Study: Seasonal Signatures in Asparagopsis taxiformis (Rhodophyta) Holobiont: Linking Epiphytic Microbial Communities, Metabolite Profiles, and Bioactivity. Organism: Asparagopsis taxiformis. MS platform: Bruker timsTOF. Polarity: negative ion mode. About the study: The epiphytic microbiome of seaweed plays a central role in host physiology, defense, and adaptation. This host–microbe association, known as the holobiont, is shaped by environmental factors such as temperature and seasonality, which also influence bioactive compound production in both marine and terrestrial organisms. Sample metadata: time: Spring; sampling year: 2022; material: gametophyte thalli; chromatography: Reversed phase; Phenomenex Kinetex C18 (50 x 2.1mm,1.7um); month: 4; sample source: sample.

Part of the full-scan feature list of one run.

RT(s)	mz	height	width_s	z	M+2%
704	174.887	2.8e3	22	-	-
704	279.871	2.4e3	19	-	-
704	420.972	2.4e3	15	-	-
704	691.287	2.0e3	19	-	-
704	280.868	1.9e3	15	-	-
704	217.854	1.7e3	16	-	-
704	420.807	1.6e3	12	-	-
706	180.941	6.1e3	15	-	-
706	240.908	4.1e3	23	-	-
706	436.821	4.0e3	19	1	63
706	160.935	1.8e3	15	-	-
707	199.897	1.9e3	36	-	-
708	567.464	2.6e3	13	-	-
709	137.892	4.8e3	17	-	-
709	256.847	2.8e3	18	-	-
710	100.926	1.5e3	14	-	-
711	352.860	5.7e3	21	-	-
711	354.854	4.7e3	17	-	-
711	196.869	2.4e3	17	-	-
712	274.880	4.5e3	18	-	-
714	180.926	2.0e3	20	-	-
716	246.899	4.0e3	22	-	-
717	286.891	3.1e3	28	-	-
717	116.972	1.6e3	8	-	-
718	342.827	1.2e3	7	-	-
719	248.896	1.5e3	9	-	-
720	237.872	3.1e3	20	-	-
720	429.214	3.0e3	13	-	-
720	392.855	2.5e3	35	-	-
720	475.179	1.6e3	8	-	-
721	238.870	3.2e3	20	-	-
721	611.469	3.2e3	15	1	-
721	236.870	2.0e3	12	-	-
721	339.003	1.3e3	17	-	-
722	226.830	5.8e3	46	-	-
722	234.872	3.1e3	19	-	-
722	239.872	2.5e3	19	-	-
722	160.893	2.3e3	19	-	-
722	242.873	2.2e3	17	-	-
722	300.810	1.3e3	26	-	-
723	325.312	5.0e3	13	-	-
723	156.895	1.9e3	22	-	-
725	240.871	4.8e3	19	-	-
725	164.896	1.4e3	10	-	-
726	162.893	2.8e3	22	-	-
726	159.894	2.0e3	19	-	-
726	161.894	1.4e3	6	-	-
727	178.903	5.8e3	55	-	-
727	498.818	1.3e3	12	-	-
728	184.968	1.3e3	26	-	-
730	456.835	2.4e3	33	-	-
731	824.725	2.2e3	19	-	-
731	522.807	1.6e3	28	-	-
731	718.761	1.6e3	22	-	-
731	428.861	1.4e3	10	-	-
731	602.761	1.3e3	7	-	-
732	456.804	4.7e3	31	-	-
732	423.818	2.2e3	21	-	-
732	434.854	1.9e3	42	-	-
733	417.863	1.4e3	7	-	-
734	138.911	5.7e3	63	-	-
734	141.017	4.3e3	119	-	-
734	367.883	3.4e3	23	-	-
734	482.871	1.4e3	19	-	-
736	347.887	4.1e3	23	-	-
736	376.907	2.9e3	33	-	-
736	496.796	2.7e3	34	-	-
736	628.770	1.2e3	7	-	-
736	408.857	1.1e3	12	-	-
736	579.813	1.1e3	9	-	-
737	612.797	5.0e3	24	-	-
737	350.839	4.7e3	39	-	-
737	546.825	3.7e3	26	-	-
737	162.960	3.5e3	55	-	-
737	375.855	2.7e3	25	-	-
737	244.906	2.1e3	56	-	-
737	368.849	1.8e3	34	-	-
737	668.733	1.5e3	13	-	-
737	384.877	1.4e3	21	-	-
738	284.868	5.4e3	41	-	-
738	144.976	5.2e3	54	-	-
738	204.913	2.3e3	69	-	-
738	416.900	2.1e3	36	-	-
738	562.769	2.0e3	30	-	-
738	458.827	1.9e3	37	-	-
738	395.851	1.7e3	19	-	-
738	238.836	1.1e3	6	-	-
739	140.978	3.9e3	42	-	-
739	246.943	2.0e3	36	-	-
739	403.823	1.9e3	21	-	-
739	166.958	1.7e3	12	-	-
739	428.837	1.6e3	21	-	-
740	390.832	4.3e3	41	-	-
740	350.870	3.3e3	40	-	-
740	192.912	2.9e3	71	-	-
740	270.943	1.9e3	73	-	-
740	540.821	1.4e3	20	-	-
740	157.124	1.1e3	5	-	-
741	564.791	1.4e3	6	-	-
742	310.935	2.3e3	49	-	-
743	416.842	3.3e3	36	-	-
744	474.849	1.3e3	22	-	-
744	476.837	1.2e3	7	-	-
747	245.876	1.3e3	6	-	-
750	310.878	2.2e3	64	-	-
750	370.873	2.1e3	46	-	-
750	436.844	1.6e3	35	-	-
750	134.973	1.2e3	13	-	-
751	220.914	1.7e3	41	-	-
756	330.881	1.5e3	21	-	-
757	118.952	1.3e3	16	-	-
759	264.909	2.1e3	81	-	-
760	273.884	1.7e3	67	-	-
762	224.916	2.0e3	72	-	-
765	434.849	1.1e3	12	-	-
768	227.202	1.3e3	10	-	-
769	199.171	2.5e3	116	-	-
771	157.124	1.7e3	37	-	-
772	220.915	1.2e3	7	-	-
790	201.026	1.4e3	26	-	-
795	157.123	1.4e3	9	-	-
799	217.003	3.3e3	41	-	-
810	222.915	3.6e3	60	-	-
811	376.907	1.5e3	21	-	-
814	434.846	2.0e3	34	-	-
814	500.816	1.5e3	21	-	-
815	328.880	3.1e3	53	-	-
815	394.851	2.8e3	45	-	-
815	270.943	1.5e3	34	-	-
816	456.803	1.9e3	25	-	-
816	288.888	1.8e3	42	-	-
816	310.936	1.4e3	11	-	-
816	306.898	1.4e3	18	-	-
817	350.839	2.7e3	37	-	-
817	506.833	2.0e3	31	-	-
817	456.835	1.3e3	6	-	-
818	310.878	2.3e3	47	-	-
820	144.965	3.6e3	16	-	-
820	416.842	1.9e3	29	-	-
820	220.914	1.5e3	22	-	-
821	299.045	3.7e3	14	-	-
822	321.081	1.3e3	6	-	-
823	301.052	4.9e3	11	-	-
823	407.016	2.4e3	10	-	-
823	341.045	2.1e3	8	-	-
823	512.980	2.0e3	8	-	-
823	166.957	1.5e3	25	-	-
825	339.003	4.9e3	10	1	-
825	220.147	4.8e3	6	-	-
825	315.158	3.5e3	5	-	-
827	284.868	3.4e3	36	-	-
828	261.026	1.9e3	11	-	-
829	390.832	2.4e3	42	-	-
829	352.863	1.9e3	34	-	-
830	204.913	3.0e3	44	-	-
830	157.123	1.6e3	6	-	-
831	161.101	2.0e3	9	-	-
831	237.099	1.7e3	7	-	-
832	244.906	2.0e3	68	-	-
835	544.967	1.9e3	4	-	-
836	277.184	4.3e3	9	-	-
837	221.155	6.0e3	7	-	-
837	292.192	3.7e3	6	-	-
837	246.898	2.3e3	40	-	-
837	286.891	1.6e3	35	-	-
837	300.811	1.6e3	28	-	-
839	156.921	4.5e3	40	-	-
839	291.200	3.5e3	6	-	-
839	206.155	2.7e3	5	-	-
839	196.869	2.0e3	27	-	-
842	311.169	2.2e3	5	-	-
845	325.185	2.8e3	7	-	-
848	326.315	3.3e3	29	-	-
848	611.468	1.4e3	25	-	-
850	339.200	6.0e3	6	-	-
851	443.141	1.8e3	36	-	-
852	359.262	1.4e3	6	-	-
852	100.926	1.3e3	14	-	-
853	473.282	3.4e3	5	-	-
853	256.847	2.4e3	50	-	-
855	216.854	2.9e3	46	-	-
855	115.921	1.5e3	35	-	-
856	567.463	2.1e3	28	-	-
857	636.456	1.7e3	37	-	-
858	429.247	2.2e3	52	-	-
858	672.497	1.4e3	8	-	-
859	199.170	5.2e3	8	-	-
859	636.521	1.3e3	10	-	-
860	419.151	4.6e3	19	1	45
860	383.175	1.6e3	16	-	-
861	635.453	4.0e3	38	-	-
861	299.259	2.1e3	38	-	-
861	512.362	1.5e3	22	-	-
862	174.887	3.0e3	38	-	-
862	343.268	1.9e3	34	-	-
862	328.294	1.6e3	25	-	-
862	345.283	1.2e3	11	-	-
863	100.934	4.9e3	36	-	-
864	702.596	5.0e3	34	-	-
865	641.573	5.7e3	33	1	-
865	330.291	4.9e3	34	-	-
865	391.311	1.6e3	13	-	-
865	339.236	1.5e3	19	-	-
865	221.155	1.2e3	9	-	-
866	533.352	3.0e3	29	-	-
866	172.958	2.3e3	48	-	-
866	475.386	1.9e3	22	-	-
867	327.291	5.7e3	39	-	-
867	687.578	5.2e3	24	1	-
867	284.260	3.2e3	28	-	-
867	453.271	2.3e3	28	-	-
867	172.843	1.4e3	14	-	-
869	519.391	5.2e3	22	-	-
869	679.548	4.5e3	32	-	-
869	375.294	3.5e3	25	-	-
869	467.231	2.6e3	39	-	-
869	468.289	2.6e3	30	-	-
869	449.294	2.4e3	25	-	-
869	703.596	2.1e3	30	-	-
869	446.242	1.9e3	25	-	-
869	618.484	1.7e3	12	-	-
869	611.407	1.3e3	10	-	-
870	213.186	2.3e3	7	-	-
870	240.079	1.5e3	41	-	-
870	823.536	1.5e3	18	-	-
871	617.482	2.3e3	29	-	-
871	271.228	2.1e3	53	-	-
871	676.270	1.6e3	20	-	-
872	718.315	3.8e3	39	1	-
872	883.557	3.2e3	24	1	-
872	307.196	3.2e3	32	-	-
872	130.944	2.1e3	34	-	-
872	221.067	1.7e3	33	-	-
872	640.471	1.3e3	24	-	-
873	299.045	1.4e3	40	-	-
874	390.312	5.0e3	35	-	-
874	700.324	4.6e3	32	1	-
874	534.408	2.9e3	31	-	-
874	686.309	2.6e3	26	-	-
874	312.291	2.1e3	34	-	-
874	520.393	2.0e3	20	-	-
874	465.224	1.5e3	25	-	-
874	859.512	1.4e3	19	-	-
875	297.244	3.0e3	8	-	-
875	587.339	1.8e3	22	-	-
876	236.916	3.2e3	21	-	-
876	680.550	2.4e3	28	-	-
876	198.897	2.2e3	36	-	-
876	534.354	1.3e3	20	-	-
878	444.244	4.3e3	31	-	-
878	239.202	2.8e3	7	-	-
881	135.895	2.3e3	43	-	-
881	238.912	1.6e3	15	-	-
881	158.939	1.6e3	40	-	-
883	136.892	5.4e3	56	-	-
884	276.875	3.1e3	27	-	-
884	443.142	1.4e3	5	-	-
886	196.869	1.4e3	9	-	-
892	248.896	1.2e3	4	-	-
